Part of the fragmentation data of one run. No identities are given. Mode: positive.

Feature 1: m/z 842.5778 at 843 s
659.6375  28
695.5595  34
754.8230  20
756.9242  39
757.7343  24
782.4585  20
783.5328  100
801.2941  22
808.0245  37
824.5974  77

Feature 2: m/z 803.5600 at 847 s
203.0778  8
204.1506  5
219.1328  100
220.1178  78
221.1127  20
729.6940  4
730.4280  7
784.8113  4
785.7248  14
786.4263  27

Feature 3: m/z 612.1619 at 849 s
149.0444  3
207.0318  7
223.0636  75
225.0428  21
266.9982  4
281.0510  71
285.0088  10
297.0822  10
299.0616  46
355.0698  100

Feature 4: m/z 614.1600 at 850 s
223.0637  71
225.0589  29
281.0509  50
282.0511  25
283.0481  44
299.0601  32
301.0588  27
355.0698  64
356.0702  37
357.0672  100

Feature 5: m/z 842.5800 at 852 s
410.1839  15
498.2310  21
714.3047  12
716.9306  17
757.3454  100
762.4525  22
772.7624  25
779.1168  22
806.8956  21
824.5027  47

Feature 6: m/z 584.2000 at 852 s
236.9969  19
237.9903  8
238.9893  12
313.0067  2
372.9939  4
533.3193  2
534.9717  100

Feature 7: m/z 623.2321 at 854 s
217.2218  6
313.2601  23
336.9329  9
341.3128  7
367.3092  7
511.2656  13
538.1747  6
567.1856  100
605.4670  13
614.9436  7

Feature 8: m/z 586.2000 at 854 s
237.0793  72
238.0800  42
239.0758  100
240.0767  24
241.0722  18
312.0984  3
313.0957  9
315.0925  4

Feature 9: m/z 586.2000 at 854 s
237.0347  11
238.0295  8
239.0164  18
240.0253  5
241.0383  5
373.0230  3
375.0262  4
535.2718  3
536.3376  16
537.0687  100

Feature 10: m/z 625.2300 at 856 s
200.2038  57
297.1767  96
307.0850  73
315.2805  63
387.2686  93
527.2968  66
542.6022  60
568.2322  55
569.4427  85
615.7804  100

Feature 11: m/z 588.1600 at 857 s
237.0859  4
238.2191  7
239.1071  15
240.1068  8
241.0905  10
375.1537  3
537.2476  7
538.3334  11
539.1584  100
588.1636  69

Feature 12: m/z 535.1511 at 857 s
163.0605  14
221.0850  13
225.0433  16
237.0793  100
238.0800  30
239.0759  57
311.0979  33
312.0993  14
313.0954  41
343.0168  8

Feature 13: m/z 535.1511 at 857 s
237.0626  100
238.0587  40
239.0460  73
311.1169  15
312.0812  8
313.0801  21

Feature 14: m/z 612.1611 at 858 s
149.0450  4
207.0325  6
223.0637  71
225.0427  19
266.9990  5
281.0509  67
285.0095  9
297.0826  8
299.0614  47
355.0697  100

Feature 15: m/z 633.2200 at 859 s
306.9384  19
337.1363  23
411.1420  42
475.0962  94
499.4541  20
545.4814  20
563.1165  58
573.1185  28
614.6811  21
615.5815  100

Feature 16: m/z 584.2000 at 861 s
237.0794  100
238.0800  31
239.0759  58
311.0979  5
312.0998  2
313.0956  6

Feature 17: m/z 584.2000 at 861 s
237.0844  21
238.0840  7
239.0649  12
313.1066  3
373.0530  5
534.4696  14
535.1067  100

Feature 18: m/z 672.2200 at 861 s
163.0604  22
221.0842  13
237.0793  100
253.0743  10
281.0510  16
299.0614  11
311.0977  11
327.0928  37
355.0698  72
415.0363  11

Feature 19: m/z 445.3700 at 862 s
138.9577  30
176.9917  16
217.0238  12
219.0543  13
221.0305  19
289.1883  100
307.2168  82
409.2542  35
427.2235  95
429.0009  26

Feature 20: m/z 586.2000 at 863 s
237.0793  65
238.0798  43
239.0758  100
240.0766  24
241.0719  18
313.0946  8
314.0949  2
315.0922  3

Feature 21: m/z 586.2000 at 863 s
237.0034  9
238.0682  7
239.0034  19
240.0138  5
241.0125  5
373.0011  4
375.0863  3
535.0787  3
536.1613  12
537.0176  100

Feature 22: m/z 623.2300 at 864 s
144.9941  17
159.0681  27
195.2117  18
196.9723  15
223.1929  27
313.3399  100
367.3544  18
493.2289  32
535.0543  27
567.3618  70

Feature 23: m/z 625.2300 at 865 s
157.0626  25
313.1501  100
314.2455  72
368.2435  21
387.2477  34
540.9000  16
567.1414  20
589.9611  22
607.7181  20
608.4221  24

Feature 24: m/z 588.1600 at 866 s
237.0790  4
238.0796  4
239.0762  13
240.0773  6
241.0724  7
314.7082  1
469.0298  1
513.4752  1
585.1462  1
588.1636  100

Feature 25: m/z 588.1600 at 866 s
237.1410  4
238.2055  3
239.0822  16
240.0699  6
241.0934  8
537.2170  4
538.2055  12
539.1051  100
570.5198  3

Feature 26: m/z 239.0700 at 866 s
123.1268  15
127.0340  26
133.0293  80
150.8306  14
177.0821  47
180.9537  27
183.1746  14
193.1367  29
203.2386  44
221.1637  100

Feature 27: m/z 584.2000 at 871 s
237.0793  100
238.0799  31
239.0759  50
311.0977  6
312.0977  2
313.0952  7

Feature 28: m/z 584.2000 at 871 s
237.0495  18
238.0753  7
239.0354  11
313.1387  3
371.1280  2
373.1789  4
533.1423  2
535.0382  100

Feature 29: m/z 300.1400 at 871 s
132.9823  10
173.8426  9
182.9833  11
222.1060  16
226.0371  13
240.0673  14
254.2213  27
264.9444  17
282.3040  32
283.2752  100

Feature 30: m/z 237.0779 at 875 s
104.0027  55
109.0488  7
123.1127  7
159.0174  9
177.0279  13
179.0473  25
195.1684  9
201.1725  8
218.1964  13
219.0945  100

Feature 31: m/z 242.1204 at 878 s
81.0645  19
182.1021  80
183.1444  13
184.1196  27
185.0877  15
196.1520  8
199.0835  9
200.0777  24
224.1700  100
225.1311  46

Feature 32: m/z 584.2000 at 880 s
237.0351  20
238.0458  9
239.0163  14
313.1537  2
371.1955  3
373.0520  5
534.2006  10
535.0761  100

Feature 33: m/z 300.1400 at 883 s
84.0598  11
186.0981  16
205.1674  15
222.0865  12
226.2308  11
242.0960  14
254.2719  24
282.3327  55
283.2305  96
300.1367  100

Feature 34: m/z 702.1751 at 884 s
149.0447  33
184.0732  100
221.0843  20
281.0510  27
299.0615  20
355.0697  30
371.0652  25
415.0366  37
460.9515  46
475.0028  21

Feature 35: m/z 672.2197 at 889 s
236.9874  15
252.9577  22
327.0478  4
354.9576  42
400.9815  4
576.9149  31
622.9603  100
637.0829  4
654.4254  2
655.2237  3

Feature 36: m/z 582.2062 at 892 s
236.9942  36
311.0172  20
371.0156  7
533.0201  100

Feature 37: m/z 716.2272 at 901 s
223.0636  14
237.0792  65
266.9987  13
281.0509  26
285.0096  22
299.0613  17
341.0172  44
355.0695  100
359.0283  29
429.0885  15

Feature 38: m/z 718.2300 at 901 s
237.0789  88
239.0753  34
281.0508  30
285.0095  30
341.0173  51
343.0146  39
355.0694  95
356.0698  54
357.0672  100
359.0287  29

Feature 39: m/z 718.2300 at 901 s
371.0976  18
429.0945  43
430.1064  48
431.1088  100
445.0497  24
446.2061  23
447.1160  41
668.5263  35
669.1810  83
683.1964  54

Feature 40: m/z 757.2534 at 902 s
403.1639  23
545.3548  23
607.3818  21
643.4342  24
697.6284  31
698.5565  88
711.3157  23
727.0086  23
738.7400  46
739.6743  100

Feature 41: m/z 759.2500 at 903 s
184.0849  76
281.2113  63
477.6843  63
504.1308  100
562.0349  80
652.5663  56
674.8749  87
698.4973  79
699.4986  68
740.6266  71

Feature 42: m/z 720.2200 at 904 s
373.1146  15
430.0507  16
431.0461  51
432.0033  29
433.0933  44
447.0651  23
448.0714  14
449.0616  18
670.9349  100
685.0395  51

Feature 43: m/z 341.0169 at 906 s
110.9978  3
173.0068  3
225.1368  3
267.3105  4
313.2548  3
323.3581  7
324.9919  100
325.9607  65
327.0247  3
327.7054  3

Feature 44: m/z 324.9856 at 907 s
109.0730  17
247.0468  17
253.0146  29
265.0748  32
266.1436  19
267.2486  25
283.1104  18
289.2162  30
306.3046  30
307.2330  100

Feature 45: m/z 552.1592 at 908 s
149.0448  27
237.0794  25
281.0511  100
299.0614  62
341.0178  13
359.0276  11
415.0368  44
439.2038  16
440.2061  38
503.1097  13

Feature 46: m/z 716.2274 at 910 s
223.0634  17
237.0792  67
266.9990  14
281.0509  29
285.0093  23
299.0612  19
341.0175  45
355.0699  100
359.0287  31
429.0888  19

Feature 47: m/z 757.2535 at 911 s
520.6951  61
545.4376  80
569.5040  45
599.4272  78
620.5149  48
627.0850  100
633.6404  92
639.4790  50
659.7557  47
739.8345  85

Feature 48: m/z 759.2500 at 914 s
184.1361  32
411.2197  22
449.1708  21
504.1237  22
521.3833  30
571.1146  21
701.4957  28
713.6251  22
741.4830  100
742.5630  37

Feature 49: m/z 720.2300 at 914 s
428.9850  25
430.0673  32
431.0176  100
432.0412  46
433.0530  65
447.0980  39
449.0313  32
670.4334  27
671.0724  84
685.2103  63

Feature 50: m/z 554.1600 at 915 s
149.0449  39
281.0510  76
282.0509  33
283.0482  92
299.0616  54
300.0621  26
301.0592  55
343.0154  18
417.0343  100
505.1054  34

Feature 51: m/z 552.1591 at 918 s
147.0655  10
149.0448  28
221.0845  10
281.0512  100
299.0618  66
341.0179  15
344.9763  7
359.0291  10
415.0369  58
503.1072  17

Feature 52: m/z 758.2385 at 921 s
149.0448  49
184.0731  33
221.0841  24
281.0508  32
297.0457  100
341.0174  32
355.0696  56
415.0364  30
460.9513  49
475.0032  29

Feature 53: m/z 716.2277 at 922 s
184.0731  46
237.0794  76
266.9990  13
281.0513  30
285.0096  25
299.0611  18
341.0172  53
355.0696  100
359.0288  35
429.0870  17

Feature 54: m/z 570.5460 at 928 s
135.0818  10
149.0381  6
225.1988  46
254.3014  23
271.2858  8
272.3035  100
328.3333  15
371.2209  6
496.4949  15
553.4318  17

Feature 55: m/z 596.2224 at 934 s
236.9861  44
250.9978  41
310.9953  5
325.0692  4
371.1234  12
385.0081  6
532.9860  66
547.0297  100
578.5073  4
579.3779  11

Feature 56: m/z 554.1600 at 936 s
149.0448  46
281.0511  90
282.0516  39
283.0484  100
299.0620  54
300.0622  27
301.0590  67
343.0153  18
417.0347  99
505.1057  38

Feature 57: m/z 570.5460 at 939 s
135.0404  10
225.1956  49
254.2185  24
271.1747  8
272.1995  100
328.2353  15
371.2108  8
496.4017  12
514.2108  22
553.3003  13

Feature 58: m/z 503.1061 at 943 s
147.0655  28
149.0448  88
221.0842  23
281.0510  100
299.0614  65
326.9656  29
341.0175  20
344.9763  33
359.0286  12
415.0365  35

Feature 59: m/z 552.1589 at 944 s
147.0654  9
149.0447  29
221.0842  10
237.0791  8
281.0509  100
299.0614  66
341.0175  13
359.0284  8
415.0366  57
503.1073  18

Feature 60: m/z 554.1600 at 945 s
149.0448  48
281.0509  95
282.0514  37
283.0483  100
299.0615  61
300.0616  28
301.0591  69
416.0349  16
417.0348  100
505.1055  38

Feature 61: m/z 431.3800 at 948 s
165.0522  100
166.0555  67
167.0481  62
205.0872  18
206.0916  17
207.0983  15
402.3386  31
403.3413  27
412.3637  31
413.3330  43

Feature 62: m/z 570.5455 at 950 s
135.0208  8
137.1252  5
149.0917  5
225.1346  42
254.2982  21
271.3289  6
272.2874  100
328.3111  15
496.5545  12
553.4973  4

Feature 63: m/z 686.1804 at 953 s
223.0637  49
225.0428  16
266.9988  9
281.0510  47
285.0096  17
299.0615  32
341.0175  13
355.0697  100
359.0287  8
429.0882  16

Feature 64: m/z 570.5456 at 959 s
135.1053  9
137.0618  5
149.1023  5
207.1577  5
225.1656  45
254.2792  22
272.2791  100
273.1313  5
328.3232  16
496.5049  15

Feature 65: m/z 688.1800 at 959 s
223.0634  89
224.0634  24
225.0551  29
281.0508  63
283.0478  35
299.0609  41
301.0578  26
355.0697  86
356.0696  48
357.0673  100

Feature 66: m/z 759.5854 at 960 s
281.2116  32
504.0995  32
671.5469  21
697.6142  23
699.5668  29
700.5269  30
701.4726  100
729.7397  22
741.7725  58
742.6888  34

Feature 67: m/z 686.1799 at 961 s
223.0635  56
225.0426  18
266.9985  10
281.0508  58
285.0095  15
299.0612  38
341.0173  14
355.0695  100
359.0278  8
429.0880  18

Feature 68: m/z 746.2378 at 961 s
163.0603  53
221.0841  20
237.0792  100
281.0509  22
311.0976  29
327.0927  20
341.0173  29
355.0696  38
359.0281  22
429.0880  23

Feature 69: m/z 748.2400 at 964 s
163.0603  34
184.0731  100
237.0791  55
238.0795  16
239.0761  17
281.0511  10
311.0975  13
341.0180  10
355.0698  12
357.0673  13

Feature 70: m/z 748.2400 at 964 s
184.0251  9
237.0079  9
237.9852  4
239.0010  5
429.0052  10
430.0069  8
431.0454  19
652.8193  24
698.2797  13
699.1125  100

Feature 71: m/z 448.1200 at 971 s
149.0445  25
150.0448  7
151.0418  18
327.9848  8
342.0191  21
343.0155  40
344.0150  100
360.0301  10
361.0263  29
362.0262  69

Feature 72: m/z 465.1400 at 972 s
147.0658  6
149.0445  14
151.0410  12
342.0181  24
343.0150  39
344.0146  100
360.0277  15
361.0254  27
362.0261  62
432.0857  44

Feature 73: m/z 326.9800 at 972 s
310.9621  1
311.9604  1
326.9843  100

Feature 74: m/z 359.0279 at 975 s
163.9669  19
191.1854  22
196.9996  30
235.1870  23
271.1822  24
299.1685  30
302.2348  18
323.3546  20
341.1164  100
342.2081  32

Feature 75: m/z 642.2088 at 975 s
149.0448  3
163.0604  15
181.0709  3
223.0636  20
237.0792  100
281.0511  4
297.0820  5
311.0977  9
355.0695  4
400.9840  3

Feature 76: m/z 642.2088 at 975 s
237.0381  100
311.1382  2
355.0183  11
371.0375  18
593.0278  29

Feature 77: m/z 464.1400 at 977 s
149.0454  20
151.0418  10
340.9992  22
342.0177  18
343.0150  100
345.0005  7
359.0234  8
360.0312  10
361.0257  68
431.0848  42

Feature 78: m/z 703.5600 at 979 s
184.0215  100
185.0206  30
186.0473  10
684.5630  3
685.5099  14

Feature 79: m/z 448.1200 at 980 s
147.0654  10
149.0447  31
150.0432  10
151.0416  17
342.0178  22
343.0151  38
344.0152  100
360.0295  16
361.0259  29
362.0259  66

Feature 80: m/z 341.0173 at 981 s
324.9863  18
326.9659  1
341.0174  100

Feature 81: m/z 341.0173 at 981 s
73.1015  3
323.2213  3
324.9499  100
325.9382  14
326.9589  4

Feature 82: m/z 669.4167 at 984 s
191.1239  22
250.1741  23
336.9628  24
340.9899  26
342.9939  21
482.4954  22
499.2405  66
555.2999  100
570.6478  23
611.3634  25

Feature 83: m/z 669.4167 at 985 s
357.2002  16
539.3904  12
544.5254  16
545.6193  42
610.8939  46
611.5253  100
650.6943  15
651.5760  32
652.5227  14
660.6275  22

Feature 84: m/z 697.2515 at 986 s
252.2704  7
516.5059  30
517.5006  23
534.5491  20
535.6284  7
607.4423  7
637.2455  16
638.4215  100
651.5156  7
679.3468  10

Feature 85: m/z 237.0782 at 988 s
81.0103  8
89.1216  25
104.1385  94
111.1332  10
171.1055  40
179.0655  31
207.9365  62
218.8540  100
223.0789  18

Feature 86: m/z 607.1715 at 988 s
149.0447  19
163.0603  100
181.0709  18
207.0322  7
221.0842  10
225.0427  18
237.0792  57
281.0509  32
299.0614  20
311.0976  24

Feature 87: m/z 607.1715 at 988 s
132.9411  7
148.9604  6
163.0064  79
181.1220  4
237.0548  100
281.1260  7
311.0751  82
355.0810  4
385.0639  77
429.0559  4

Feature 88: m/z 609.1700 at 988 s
149.0447  22
163.0603  100
164.0596  14
165.0567  22
181.0709  20
225.0427  16
237.0791  49
239.0759  18
281.0507  22
283.0477  16

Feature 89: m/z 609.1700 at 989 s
163.0331  99
237.0825  100
238.0794  32
239.0594  48
311.0944  67
312.1105  34
313.1186  65
385.0750  46
386.1359  35
387.1137  78

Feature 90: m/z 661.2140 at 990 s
237.0041  2
238.0067  2
238.9832  6
239.9957  4
241.0078  3
611.2551  3
612.2571  12
613.0505  100

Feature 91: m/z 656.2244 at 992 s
237.0190  18
311.0372  4
371.0114  3
606.4670  10
607.0859  100

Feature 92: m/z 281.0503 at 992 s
137.0071  25
139.0114  11
157.0914  15
194.1654  12
207.0976  50
209.0754  19
217.1918  11
221.1388  20
235.2183  11
263.2059  100

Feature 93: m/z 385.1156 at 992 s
147.0655  5
149.0447  17
163.0603  100
167.0553  2
181.0709  17
237.0792  5
281.0508  46
297.0455  9
299.0613  30
385.1166  7

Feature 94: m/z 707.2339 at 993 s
184.0729  100
185.0761  22
186.0770  12
220.9034  7
239.0726  7
457.7560  7
499.9864  7
648.4890  7
667.9337  7
683.8849  7

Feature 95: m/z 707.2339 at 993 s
184.0167  74
185.0966  22
647.5205  17
648.5103  100
649.4978  13
651.3870  44
658.1311  18
661.4406  15
688.5570  14
689.5013  13

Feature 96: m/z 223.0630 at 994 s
150.8537  3
163.0503  3
192.9789  5
193.0165  36
202.9897  3
207.0321  100
209.0114  66
210.9904  15
211.0272  43
223.0635  98

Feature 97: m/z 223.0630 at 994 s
149.0432  2
177.1043  6
195.1866  3
205.2299  5
207.1130  100
209.0800  19

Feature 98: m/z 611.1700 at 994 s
149.0446  20
163.0603  100
164.0598  25
165.0569  52
237.0793  37
238.0802  22
239.0756  39
283.0480  26
313.0958  21
499.2387  32

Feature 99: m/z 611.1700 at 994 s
162.9596  94
163.9503  40
164.9983  65
237.0051  68
238.0206  55
238.9836  100
313.0052  96
387.0356  67
389.0141  60
555.1963  92

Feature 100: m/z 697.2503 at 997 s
272.2759  12
336.1927  14
341.4210  11
514.4513  17
518.1709  8
570.5779  10
638.4672  100
641.2756  9
662.3752  21
679.4052  21

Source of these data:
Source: Homo sapiens
Acquired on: LTQ Velos ETD
Method: LC-MS/MS lipidomics, positive mode
Clinical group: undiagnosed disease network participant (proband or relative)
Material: blood plasma
Data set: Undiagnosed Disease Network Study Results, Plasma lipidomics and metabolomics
